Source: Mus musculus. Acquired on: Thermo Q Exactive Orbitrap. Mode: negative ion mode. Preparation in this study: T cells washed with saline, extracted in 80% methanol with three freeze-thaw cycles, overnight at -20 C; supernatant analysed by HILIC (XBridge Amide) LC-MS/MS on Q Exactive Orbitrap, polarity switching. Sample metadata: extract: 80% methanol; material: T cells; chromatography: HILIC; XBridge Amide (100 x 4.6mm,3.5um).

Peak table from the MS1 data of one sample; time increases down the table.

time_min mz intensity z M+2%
9.58 189.088 2.4e4 - -
9.58 112.015 2.1e4 - -
9.61 135.030 7.0e4 - -
9.61 123.009 3.1e4 - -
9.61 129.052 2.9e4 - -
9.61 233.154 2.9e4 - -
9.61 229.119 2.4e4 - -
9.61 123.902 2.1e4 - -
9.64 188.056 2.7e5 - -
9.64 89.044 1.4e5 - -
9.64 165.971 7.5e4 - -
9.64 175.061 4.8e4 - -
9.64 200.056 4.0e4 - -
9.64 163.081 2.7e4 - -
9.64 165.078 2.2e4 - -
9.67 147.023 2.0e5 - -
9.67 130.127 1.0e5 - -
9.67 147.078 9.7e4 - -
9.67 147.021 7.2e4 - -
9.67 132.067 3.3e4 - -
9.67 87.045 3.1e4 - -
9.67 203.083 2.9e4 - -
9.67 229.032 2.3e4 - -
9.70 147.024 2.9e5 - -
9.70 130.082 2.6e5 - -
9.70 147.217 1.1e5 - -
9.70 146.842 7.8e4 - -
9.70 181.945 6.2e4 - -
9.70 146.984 6.2e4 - -
9.70 147.049 4.7e4 - -
9.70 147.039 4.4e4 - -
9.70 86.025 3.7e4 - -
9.70 239.071 3.6e4 - -
9.70 277.026 3.4e4 - -
9.70 303.053 3.0e4 - -
9.70 254.988 2.9e4 - -
9.70 171.139 2.5e4 - -
9.72 174.041 3.3e5 - -
9.72 231.062 2.2e5 - -
9.72 177.040 1.7e5 - -
